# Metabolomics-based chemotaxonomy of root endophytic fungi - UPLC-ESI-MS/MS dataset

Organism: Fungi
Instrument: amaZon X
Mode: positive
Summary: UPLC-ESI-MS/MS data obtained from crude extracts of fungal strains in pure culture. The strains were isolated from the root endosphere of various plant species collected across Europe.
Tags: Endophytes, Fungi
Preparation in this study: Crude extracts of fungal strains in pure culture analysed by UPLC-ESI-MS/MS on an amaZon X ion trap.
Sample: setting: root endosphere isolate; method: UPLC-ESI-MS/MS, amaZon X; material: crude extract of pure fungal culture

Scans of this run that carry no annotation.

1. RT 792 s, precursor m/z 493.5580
301.2126:100 247.1237:78 325.1963:75 475.2995:68 367.1876:37 177.0530:35 343.1539:25 283.1421:24 302.2853:22 326.2647:21 476.2809:18 149.0255:14 161.1400:13 151.0943:12 298.1441:11 191.1122:11 217.1086:10 341.1318:10 239.0938:10 457.2984:9 178.1263:9 449.2810:8

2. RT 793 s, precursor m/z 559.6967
515.2829:100 516.2936:35 541.2748:17 434.2452:8 542.2595:6 517.3184:6 498.2216:2 478.2608:2 367.2754:2 365.1533:2 405.3246:1 471.2406:1 480.1471:1 473.2405:1 393.2724:1 391.2091:1 368.2817:1 363.2257:1 407.3207:1 269.1626:1

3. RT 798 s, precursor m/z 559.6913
515.2979:100 516.2490:38 541.2662:36 367.1697:16 517.3159:12 434.2291:11 542.2599:11 365.1817:7 363.1521:6 407.2888:5 497.2602:5 391.3664:4 389.1136:4 460.2070:3 323.1396:3 435.1984:3 524.1812:3 318.1469:3 498.3224:3 393.2623:3 487.2700:3 423.2094:2

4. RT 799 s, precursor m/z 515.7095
497.2724:100 487.2736:77 393.2097:63 445.3341:57 305.0102:53 498.9281:44 363.0839:41 339.1780:38 463.2096:36 418.4277:29 341.1778:27 501.3658:21 498.3639:15 214.9853:8 406.2679:8 392.2056:3 434.1354:2 489.2297:2

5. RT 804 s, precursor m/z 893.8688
849.4385:100 850.4412:52 603.2122:36 875.3491:31 805.4576:25 831.4319:24 585.2302:22 876.3521:22 806.4955:16 832.4491:15 559.2922:13 604.2698:12 541.2301:9 313.1455:8 515.3172:7 851.3826:7 567.2711:6 560.2992:6 787.4626:5 367.2319:5 877.3661:4 813.2991:4

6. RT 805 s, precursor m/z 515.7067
342.1566:100 269.1184:79 435.2576:74 367.1975:70 341.3501:65 486.0144:59 443.2174:57 499.3052:56 473.1841:53 267.0842:47 391.0748:45 435.0474:44 464.0976:41 281.1762:41 363.2084:41 383.0441:41 471.2881:40 247.2092:39 420.9653:39 499.1366:39 487.3968:36 307.0558:36

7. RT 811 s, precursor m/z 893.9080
849.4454:100 875.4197:58 850.4233:52 603.2485:36 876.4254:29 831.4617:28 805.4593:25 832.4753:17 559.3043:16 806.4692:16 585.2339:13 313.1199:12 541.3000:11 604.2769:9 851.4542:9 857.4194:9 873.4135:9 349.1776:8 515.3090:6 787.4882:6 586.2057:5 813.3965:5

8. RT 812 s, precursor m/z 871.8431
835.3777:100 853.2882:68 817.3835:68 799.4433:49 851.3831:28 825.4271:26 852.4994:24 827.4369:16 854.1555:16 836.3572:15 527.2970:12 807.3605:12 545.2145:11 834.4963:11 809.4800:10 818.3380:10 853.7369:10 327.1671:10 837.4628:10 791.3631:9 853.4828:9 581.2838:8

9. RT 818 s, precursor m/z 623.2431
579.3069:100 465.2622:44 580.2539:31 466.2273:14 581.2474:6 313.1230:2 289.2068:2 542.3195:2 463.2363:1 467.3006:1 385.2343:1 510.1715:1

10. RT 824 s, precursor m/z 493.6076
301.2026:100 302.1779:33 343.2000:16 475.3053:15 151.0939:13 247.1604:11 177.0918:10 325.1572:10 149.1091:9 341.1976:8 189.1085:8 191.1608:7 297.1599:6 425.2413:5 340.2282:5 273.1444:5 476.3519:5 219.1880:4 344.1417:4 246.1974:4 173.1594:4 279.2186:4

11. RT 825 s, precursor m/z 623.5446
579.2939:100 465.2393:81 580.2858:37 466.2594:24 467.2947:9 581.3002:8 542.1857:7 313.1060:7 384.2466:5 341.2782:5 577.3705:4 442.1427:4 590.7412:4 443.6707:4 443.1308:3 605.2489:3 421.2138:3 301.1834:3 342.3338:3 351.1237:2 345.1188:2 507.2122:2

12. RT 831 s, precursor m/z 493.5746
301.2060:100 475.2556:37 325.1845:33 425.2837:23 323.1633:20 149.1095:17 247.1694:16 297.1849:16 189.1074:15 302.2140:15 341.1235:15 343.2014:14 339.2008:12 151.1420:12 177.1235:10 457.2617:10 257.1400:10 326.1779:10 342.1775:9 255.1887:8 476.2441:8 213.1163:8

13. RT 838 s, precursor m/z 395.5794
311.2241:100 377.2759:69 293.2074:34 269.1650:28 251.1853:27 378.2693:19 307.2471:18 312.2231:18 271.1804:11 325.2291:10 294.1854:9 241.2317:8 253.1426:7 297.1997:7 335.2526:7 283.1784:7 199.1180:6 201.1187:6 237.1393:5 265.1695:5 227.1642:4 279.2229:4

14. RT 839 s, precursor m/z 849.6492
805.4221:100 831.4138:69 806.4292:41 787.4404:36 832.3976:29 788.4406:20 761.4855:20 559.2916:19 515.2859:15 813.4567:11 803.4772:9 762.4401:8 541.3184:7 611.3026:7 829.4714:6 560.3228:6 516.3386:6 804.4943:6 603.2389:6 814.4305:4 655.3304:4 585.2628:4

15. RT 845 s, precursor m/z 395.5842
311.2175:100 377.2995:96 269.1913:40 293.2323:38 251.1066:23 378.3192:20 307.2200:20 325.2274:15 253.1739:13 271.2006:10 265.1645:10 199.1216:9 335.2314:8 312.1848:8 283.1936:7 213.1398:6 145.1855:6 294.1932:6 197.1206:6 337.2478:6 349.1892:6 270.1363:5

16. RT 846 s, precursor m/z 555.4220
537.2148:100 265.1832:97 519.2773:89 447.2660:52 501.2450:33 465.2796:30 538.1862:30 247.1718:26 520.2988:26 177.1299:24 535.2673:22 536.8345:22 448.2230:20 502.2596:15 291.0981:14 266.2389:14 536.3461:14 537.7435:12 273.1663:10 466.3490:9 518.3132:8 537.4851:7

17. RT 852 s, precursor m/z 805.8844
761.4556:100 652.3268:58 762.4420:53 609.2581:51 608.3511:25 653.3322:24 787.4152:19 565.2887:18 637.2838:18 610.2129:15 788.4239:14 593.3193:13 566.3182:10 763.4322:10 607.3445:10 651.3515:9 681.2404:8 638.3403:8 611.3217:7 527.2839:7 571.2001:7 572.3063:5

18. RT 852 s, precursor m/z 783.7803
765.4039:100 766.3801:57 615.2568:31 747.3873:21 633.2360:16 529.3558:14 597.3302:13 634.2900:13 611.3446:11 763.3614:11 616.2855:9 764.4537:9 301.2068:7 343.2127:7 423.1932:6 748.4151:6 393.3493:6 325.1784:6 629.3808:5 569.3711:5 598.2394:5 613.3345:5

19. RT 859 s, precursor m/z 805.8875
761.4396:100 609.3137:55 762.4270:49 653.3232:47 787.3938:24 610.3544:24 654.3093:18 788.3978:17 611.2963:10 763.3939:9 652.3422:8 515.2423:7 743.5284:7 733.4272:7 789.4328:6 565.2948:6 681.3121:6 637.2855:6 655.3172:5 566.3375:5 651.3268:5 744.4852:5

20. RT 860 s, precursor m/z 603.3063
559.2491:100 515.2961:38 313.1253:36 560.2507:29 585.1670:28 541.2468:25 601.2501:17 516.2725:17 349.1746:16 269.1612:14 365.2351:11 561.1884:7 542.2076:5 586.1996:4 543.3353:4 497.2677:4 314.1369:4 545.4169:3 587.3536:3 523.3539:3 458.1730:3 271.2094:3

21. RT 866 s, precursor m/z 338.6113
303.3025:100 321.2832:98 304.3126:25 322.3015:20 149.1265:13 163.1608:13 121.1189:10 135.1314:8 233.1684:8 205.1670:8 240.2067:7 191.1811:7 167.1544:7 109.1084:7 268.2162:6 177.1660:6 123.1656:6 212.1544:5 125.1190:5 221.2383:5 282.1993:5 111.1347:5

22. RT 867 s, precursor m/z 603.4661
559.2485:100 515.2786:44 560.2722:33 313.0949:31 585.1949:24 541.2911:20 516.2625:15 349.1779:14 542.2556:10 586.1326:9 314.0745:6 269.1077:5 561.2996:5 365.1553:5 543.1862:4 517.3788:4 433.2372:3 586.4623:3 557.2843:2 437.1208:2 366.1823:2 573.2495:2

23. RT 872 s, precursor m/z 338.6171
321.2961:100 303.2721:93 322.2881:25 304.3195:23 191.1914:13 135.1584:12 149.1447:11 163.1644:11 282.2740:9 240.2318:7 177.1541:7 205.2033:6 121.1254:6 198.1834:6 125.1342:6 128.1329:5 254.2153:5 137.1565:5 268.2997:5 226.1597:5 247.2365:5 184.1788:4

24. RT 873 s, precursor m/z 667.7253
623.4202:100 624.3811:43 649.3276:27 313.1286:15 625.3801:9 377.2655:7 650.2966:6 405.1979:4 295.1216:3 595.4806:3 651.3734:2 314.1416:2 311.3242:2 269.1525:2 331.1502:2 378.2549:2 596.4547:2 650.5051:1

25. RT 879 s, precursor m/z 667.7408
623.3919:100 624.3669:43 649.3392:24 650.3476:12 625.3518:8 313.1189:8 377.2303:5 269.1821:4 621.2532:3 378.2790:3 651.3497:3 295.1063:3 311.2805:2 473.3247:2 595.3636:2 317.2988:2 516.2179:2 622.3940:2 615.4133:2 464.0937:2 343.2004:1 585.2539:1

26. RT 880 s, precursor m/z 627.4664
291.1135:100 563.2115:54 273.1001:52 546.2101:27 545.2513:25 475.2167:25 245.1041:19 609.2932:19 347.1542:19 292.1569:13 564.0727:11 203.0758:11 221.0086:10 231.1011:10 469.3798:10 536.2802:9 193.0548:8 513.3414:8 471.2509:8 333.0751:8 625.3732:8 582.3012:8

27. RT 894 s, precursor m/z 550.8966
298.3666:100 535.4349:94 533.2499:89 465.1728:23 534.2410:22 299.3240:22 425.1801:18 343.1980:14 521.2854:11 532.4261:10 505.3032:10 467.2507:9 491.3287:9 296.2999:8 466.1612:8 339.1580:7 393.1828:7 199.1167:6 531.2401:6 543.4286:5 367.0473:5 287.0430:4

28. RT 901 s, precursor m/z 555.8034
511.2574:100 513.3837:78 408.0737:62 301.1133:54 539.1824:48 537.1170:47 536.1681:42 537.4136:39 371.1734:36 317.1987:31 467.0850:30 449.1679:29 281.0222:25 510.1862:25 485.3514:24 347.0326:24 406.1253:24 273.0795:22 283.2404:21 379.1478:21 327.1801:21 378.2306:20

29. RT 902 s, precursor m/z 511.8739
283.2165:100 467.2312:92 495.2137:49 327.1076:48 259.0779:43 493.3264:43 313.1388:40 494.0972:35 395.1781:33 507.2298:27 494.7940:24 469.2595:23 256.1969:21 362.8043:21 261.1905:20 465.2366:19 236.9906:18 448.2327:18 463.0253:17 377.2779:17 305.0657:16 449.2863:16

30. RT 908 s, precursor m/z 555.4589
511.2263:100 537.1692:57 327.1501:56 513.3217:55 371.1700:39 407.9897:37 405.1891:33 509.2766:33 539.3381:32 536.2076:26 451.1691:25 512.2815:25 475.3552:25 265.2552:25 493.2635:24 469.1740:23 449.2982:21 313.1254:20 317.2350:18 538.2473:18 310.0557:17 222.0328:16
